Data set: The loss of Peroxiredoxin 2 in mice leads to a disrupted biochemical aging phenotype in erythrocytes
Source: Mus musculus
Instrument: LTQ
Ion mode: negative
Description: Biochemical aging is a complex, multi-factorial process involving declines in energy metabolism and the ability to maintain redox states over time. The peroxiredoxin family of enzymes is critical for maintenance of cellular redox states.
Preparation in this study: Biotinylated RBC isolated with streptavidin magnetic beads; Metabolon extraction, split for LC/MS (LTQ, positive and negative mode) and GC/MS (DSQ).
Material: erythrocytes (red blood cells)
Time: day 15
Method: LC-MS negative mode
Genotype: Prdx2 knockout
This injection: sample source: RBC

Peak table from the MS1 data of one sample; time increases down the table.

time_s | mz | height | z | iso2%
280 | 483.8 | 1.8e3 | - | -
280 | 534.1 | 1.7e3 | - | -
280 | 481.4 | 1.6e3 | - | -
280 | 473.1 | 1.6e3 | - | -
280 | 620.7 | 1.5e3 | - | -
281 | 288.9 | 1.0e4 | - | -
281 | 334.6 | 6.8e3 | - | -
281 | 345.6 | 2.6e3 | - | -
281 | 415.6 | 2.5e3 | - | -
281 | 354.6 | 2.2e3 | - | -
281 | 547.1 | 1.7e3 | - | -
281 | 326.4 | 3.6e3 | - | -
281 | 370.7 | 3.0e3 | - | -
281 | 263.2 | 2.2e3 | - | -
281 | 523.4 | 2.1e3 | - | -
281 | 484.4 | 1.8e3 | - | -
281 | 323.2 | 1.6e3 | - | -
281 | 494.1 | 1.5e3 | - | -
281 | 579.2 | 1.4e3 | - | -
282 | 524.1 | 7.4e3 | 1 | 20
282 | 504.4 | 2.4e3 | - | -
282 | 542.3 | 2.0e3 | - | -
282 | 521.1 | 1.9e3 | - | -
282 | 258.3 | 1.7e3 | - | -
282 | 460.5 | 1.5e3 | - | -
282 | 361.1 | 1.3e3 | - | -
282 | 331.2 | 4.8e3 | - | -
282 | 443.0 | 2.7e3 | - | -
282 | 224.2 | 2.1e3 | - | -
282 | 310.6 | 1.9e3 | - | -
282 | 441.9 | 1.9e3 | - | -
282 | 505.2 | 1.8e3 | - | -
282 | 429.5 | 1.8e3 | - | -
282 | 337.3 | 1.7e3 | - | -
282 | 368.6 | 1.6e3 | - | -
282 | 527.4 | 1.5e3 | - | -
282 | 496.0 | 1.5e3 | - | -
282 | 369.4 | 1.5e3 | - | -
282 | 552.7 | 1.4e3 | - | -
282 | 498.9 | 1.4e3 | - | -
282 | 433.0 | 4.9e3 | - | -
282 | 340.8 | 3.1e3 | - | -
282 | 325.0 | 3.0e3 | - | -
282 | 434.1 | 2.6e3 | - | -
282 | 291.3 | 2.4e3 | - | -
282 | 593.2 | 2.4e3 | - | -
282 | 384.6 | 2.2e3 | - | -
282 | 387.1 | 2.2e3 | - | -
282 | 480.7 | 2.1e3 | - | -
282 | 479.4 | 1.9e3 | - | -
282 | 586.9 | 1.8e3 | - | -
282 | 674.6 | 1.7e3 | - | -
282 | 404.3 | 1.7e3 | - | -
282 | 406.6 | 1.6e3 | - | -
282 | 591.6 | 1.4e3 | - | -
282 | 488.9 | 1.3e3 | - | -
283 | 328.3 | 3.2e3 | - | -
283 | 476.5 | 2.7e3 | 1 | -
283 | 400.3 | 2.6e3 | - | -
283 | 375.0 | 2.5e3 | - | -
283 | 410.3 | 2.0e3 | - | -
283 | 644.6 | 1.8e3 | - | -
283 | 638.8 | 1.5e3 | - | -
283 | 559.6 | 1.4e3 | - | -
283 | 417.9 | 3.9e3 | - | -
283 | 376.3 | 3.4e3 | - | -
283 | 250.2 | 2.8e3 | - | -
283 | 440.0 | 2.6e3 | - | -
283 | 332.5 | 2.6e3 | - | -
283 | 396.5 | 2.3e3 | - | -
283 | 393.2 | 1.8e3 | - | -
283 | 516.0 | 1.6e3 | - | -
283 | 471.0 | 1.5e3 | - | -
283 | 566.2 | 1.5e3 | - | -
284 | 474.6 | 3.2e3 | - | -
284 | 327.3 | 3.1e3 | - | -
284 | 513.8 | 2.3e3 | - | -
284 | 450.7 | 2.2e3 | - | -
284 | 443.9 | 1.8e3 | - | -
284 | 356.7 | 6.9e3 | - | -
284 | 261.2 | 4.9e3 | - | -
284 | 342.7 | 4.0e3 | 1 | -
284 | 457.5 | 2.1e3 | - | -
284 | 258.2 | 2.1e3 | - | -
284 | 394.7 | 1.9e3 | - | -
284 | 618.5 | 1.7e3 | - | -
284 | 425.4 | 1.6e3 | - | -
284 | 574.5 | 1.4e3 | - | -
285 | 392.4 | 2.9e3 | - | -
285 | 522.6 | 2.8e3 | - | -
285 | 395.7 | 2.4e3 | - | -
285 | 500.4 | 2.4e3 | - | -
285 | 480.1 | 1.9e3 | - | -
285 | 288.5 | 1.8e3 | - | -
285 | 460.2 | 1.6e3 | - | -
285 | 459.2 | 1.5e3 | - | -
285 | 506.0 | 1.4e3 | - | -
285 | 402.8 | 1.4e3 | - | -
285 | 372.8 | 5.9e3 | - | -
285 | 399.2 | 2.6e3 | - | -
285 | 456.5 | 2.6e3 | - | -
285 | 471.7 | 2.5e3 | - | -
285 | 490.0 | 2.4e3 | - | -
285 | 462.3 | 2.3e3 | - | -
285 | 376.8 | 2.2e3 | - | -
285 | 560.4 | 2.1e3 | - | -
285 | 478.4 | 1.8e3 | - | -
285 | 520.7 | 1.6e3 | - | -
285 | 511.6 | 1.6e3 | - | -
285 | 625.3 | 1.6e3 | - | -
285 | 323.5 | 1.6e3 | - | -
285 | 597.6 | 1.6e3 | - | -
285 | 590.3 | 1.4e3 | - | -
286 | 435.1 | 2.6e3 | - | -
286 | 374.4 | 2.6e3 | - | -
286 | 416.9 | 2.5e3 | - | -
286 | 501.6 | 2.2e3 | - | -
286 | 454.6 | 1.7e3 | - | -
286 | 654.3 | 1.7e3 | - | -
286 | 701.4 | 1.3e3 | - | -
286 | 385.2 | 2.6e3 | - | -
286 | 382.8 | 1.7e3 | - | -
286 | 378.6 | 1.6e3 | - | -
287 | 438.3 | 4.1e3 | - | -
287 | 484.6 | 3.1e3 | - | -
287 | 338.8 | 3.1e3 | - | -
287 | 420.3 | 3.0e3 | - | -
287 | 439.5 | 2.4e3 | - | -
287 | 348.6 | 2.2e3 | - | -
287 | 286.2 | 2.0e3 | - | -
287 | 429.8 | 1.9e3 | - | -
287 | 455.5 | 1.9e3 | - | -
287 | 648.9 | 1.9e3 | - | -
287 | 411.5 | 1.7e3 | - | -
287 | 676.2 | 1.5e3 | - | -
287 | 748.9 | 1.3e3 | - | -
287 | 524.3 | 3.8e3 | - | -
287 | 296.4 | 3.4e3 | - | -
287 | 365.4 | 3.3e3 | - | -
287 | 502.4 | 3.3e3 | - | -
287 | 377.4 | 1.7e3 | - | -
287 | 469.5 | 1.4e3 | - | -
287 | 546.5 | 1.4e3 | - | -
287 | 424.2 | 1.1e4 | - | -
287 | 252.1 | 6.0e3 | - | -
287 | 289.0 | 2.3e3 | - | -
287 | 518.7 | 2.2e3 | - | -
287 | 415.3 | 2.1e3 | - | -
287 | 466.4 | 1.6e3 | - | -
287 | 422.4 | 1.5e3 | - | -
288 | 398.9 | 2.9e3 | - | -
288 | 462.7 | 2.5e3 | - | -
288 | 586.4 | 2.5e3 | - | -
288 | 357.7 | 2.0e3 | - | -
288 | 274.2 | 1.9e3 | - | -
288 | 413.5 | 1.8e3 | - | -
288 | 493.7 | 1.7e3 | - | -
288 | 630.3 | 1.7e3 | - | -
288 | 287.6 | 1.6e3 | - | -
288 | 432.5 | 1.5e3 | - | -
288 | 541.8 | 1.5e3 | - | -
288 | 457.5 | 1.5e3 | - | -
288 | 563.9 | 1.5e3 | - | -
288 | 451.7 | 1.4e3 | - | -
288 | 336.6 | 1.4e3 | - | -
288 | 312.4 | 8.6e3 | - | -
288 | 242.3 | 6.0e3 | - | -
288 | 400.9 | 5.6e3 | 1 | -
288 | 372.2 | 4.2e3 | - | -
288 | 105.9 | 4.1e3 | - | -
288 | 436.6 | 2.2e3 | - | -
288 | 292.4 | 1.8e3 | - | -
288 | 468.6 | 1.7e3 | - | -
288 | 508.5 | 1.7e3 | - | -
288 | 608.3 | 1.5e3 | - | -
288 | 459.3 | 1.5e3 | - | -
288 | 389.6 | 1.4e3 | - | -
288 | 351.3 | 1.3e3 | - | -
289 | 380.0 | 4.8e3 | - | -
289 | 286.5 | 4.0e3 | - | -
289 | 381.2 | 3.6e3 | - | -
289 | 381.9 | 3.5e3 | - | -
289 | 451.0 | 2.2e3 | - | -
289 | 453.2 | 1.9e3 | - | -
289 | 552.8 | 1.6e3 | - | -
289 | 515.1 | 1.4e3 | - | -
289 | 441.5 | 4.5e3 | - | -
289 | 353.3 | 2.5e3 | - | -
289 | 392.0 | 2.0e3 | - | -
289 | 540.3 | 1.6e3 | - | -
289 | 603.4 | 1.6e3 | - | -
289 | 383.3 | 1.4e3 | - | -
290 | 315.2 | 1.3e4 | - | -
290 | 399.8 | 2.3e3 | - | -
290 | 376.4 | 1.9e3 | - | -
290 | 359.2 | 1.7e3 | - | -
290 | 337.3 | 1.7e3 | - | -
290 | 561.7 | 1.4e3 | - | -
290 | 364.6 | 3.1e3 | - | -
290 | 407.6 | 2.3e3 | - | -
